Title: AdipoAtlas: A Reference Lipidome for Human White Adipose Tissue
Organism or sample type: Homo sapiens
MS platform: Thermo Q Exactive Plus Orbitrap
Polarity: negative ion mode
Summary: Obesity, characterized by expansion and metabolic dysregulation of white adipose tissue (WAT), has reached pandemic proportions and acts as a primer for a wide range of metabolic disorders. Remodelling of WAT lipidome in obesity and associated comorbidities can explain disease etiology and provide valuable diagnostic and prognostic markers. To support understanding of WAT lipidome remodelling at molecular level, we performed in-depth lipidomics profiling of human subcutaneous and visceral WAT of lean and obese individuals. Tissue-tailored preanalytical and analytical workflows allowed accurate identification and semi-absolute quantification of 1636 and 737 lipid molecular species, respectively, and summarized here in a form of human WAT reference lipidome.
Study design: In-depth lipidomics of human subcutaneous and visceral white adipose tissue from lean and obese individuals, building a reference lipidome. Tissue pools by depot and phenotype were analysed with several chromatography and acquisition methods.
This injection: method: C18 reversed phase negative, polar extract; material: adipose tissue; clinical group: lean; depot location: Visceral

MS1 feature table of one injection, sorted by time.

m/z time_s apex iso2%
567.764 1664 4.0e4 -
142.896 1665 3.5e5 -
125.926 1665 2.1e5 -
550.791 1665 5.6e4 -
375.836 1665 3.7e4 -
323.852 1665 3.6e4 -
154.923 1665 4.9e5 -
395.868 1665 2.5e5 -
593.814 1665 1.0e5 -
352.869 1665 7.1e4 -
548.793 1665 6.3e4 -
201.921 1665 3.5e4 -
152.925 1666 1.0e6 -
197.923 1666 1.5e5 -
225.822 1666 1.1e5 -
573.781 1666 3.7e4 -
329.879 1666 1.5e5 -
435.808 1666 8.4e4 -
178.921 1666 8.0e4 -
272.854 1666 3.5e4 -
190.866 1666 3.5e4 -
144.878 1666 3.5e4 -
232.858 1666 3.4e4 -
199.921 1667 7.2e4 -
454.809 1667 6.1e4 -
169.915 1667 4.1e4 -
176.923 1667 1.8e5 -
288.840 1667 1.2e5 -
259.783 1667 5.2e4 -
186.906 1667 3.6e4 -
105.936 1668 5.8e4 -
283.891 1668 3.5e4 -
112.940 1668 1.1e5 -
290.838 1668 6.0e4 -
335.836 1668 4.7e4 -
212.882 1668 3.6e4 -
142.896 1669 3.5e5 -
223.824 1669 1.4e5 -
127.924 1669 1.1e5 -
333.837 1669 1.0e5 -
155.931 1669 8.6e4 -
452.811 1669 6.2e4 -
188.868 1669 3.7e4 -
441.764 1669 3.5e4 -
266.809 1669 4.2e4 -
156.929 1670 1.1e5 -
205.877 1670 5.6e4 -
161.888 1670 4.3e4 -
571.783 1670 4.0e4 -
463.856 1671 1.1e5 -
268.807 1671 3.9e4 -
112.940 1671 8.8e4 -
160.897 1671 7.4e4 -
222.911 1672 4.6e4 -
265.910 1672 4.1e4 -
159.889 1673 9.8e4 -
418.858 1673 4.9e4 -
469.812 1673 4.2e4 -
373.838 1673 3.7e4 -
159.887 1674 2.7e5 -
161.885 1674 9.8e4 -
401.825 1674 6.7e4 -
163.882 1674 4.8e4 -
203.879 1675 1.2e5 -
465.854 1675 6.7e4 -
356.827 1675 5.8e4 -
443.823 1675 3.4e4 -
220.913 1676 9.8e4 -
212.882 1676 4.1e4 -
202.798 1677 1.2e5 -
161.884 1677 6.7e4 -
424.815 1677 4.2e4 -
174.952 1678 4.5e4 -
112.940 1678 5.4e4 -
226.869 1679 6.4e4 -
205.877 1679 4.9e4 -
156.929 1679 7.4e4 -
441.825 1679 3.7e4 -
257.785 1680 5.4e4 -
339.854 1680 5.2e4 -
182.879 1682 3.9e4 -
250.867 1682 3.5e4 -
238.894 1685 8.0e4 -
335.896 1687 6.8e4 -
271.867 1687 4.1e4 -
193.913 1687 4.0e4 -
531.843 1687 3.8e4 -
272.899 1688 5.5e4 -
100.905 1689 6.4e5 -
164.842 1689 3.7e5 -
238.894 1690 6.8e4 -
328.665 1690 1.0e5 -
193.850 1691 3.8e4 -
100.905 1693 5.7e5 -
294.856 1693 3.9e4 -
403.883 1693 3.5e4 -
333.898 1693 1.4e5 -
202.798 1693 8.4e4 -
164.842 1695 2.4e5 -
108.935 1696 1.1e6 -
288.900 1696 6.1e4 -
202.798 1697 7.5e4 -
216.909 1698 9.0e4 -
134.866 1699 3.8e5 -
142.896 1699 2.8e5 -
112.986 1702 1.0e6 -
401.885 1702 5.9e4 -
528.457 1703 3.7e4 -
530.454 1707 3.6e4 -
164.842 1708 1.3e5 -
108.935 1710 7.1e5 -
112.985 1713 1.1e6 -
100.905 1713 4.0e5 -
112.985 1718 1.1e6 -
164.842 1718 8.7e4 -
112.986 1724 1.2e6 -
164.842 1725 6.4e4 -
164.842 1733 4.9e4 -
164.842 1738 4.3e4 -
206.972 1743 8.0e5 -
164.842 1746 3.5e4 -
164.842 1752 3.6e4 -
206.972 1753 8.7e5 -
206.972 1759 8.9e5 -
167.837 1768 8.3e4 -
169.833 1768 7.0e4 -
112.986 1772 1.2e6 -
198.803 1775 7.2e4 -
198.803 1777 5.9e4 -
198.803 1781 6.8e4 -
198.803 1789 5.8e4 -
198.803 1797 4.5e4 -
198.803 1803 4.9e4 -
206.973 1804 1.1e6 -
198.803 1807 5.2e4 -
198.803 1817 4.2e4 -
198.803 1827 4.0e4 -
198.803 1833 3.8e4 -
198.803 1837 4.4e4 -
198.803 1845 3.4e4 -
198.803 1848 3.5e4 -
198.803 1875 3.7e4 -
131.035 1885 4.0e4 -
112.999 1936 5.2e4 -
117.019 1995 4.8e4 -
102.949 2016 1.1e5 -
134.865 2019 9.4e5 -
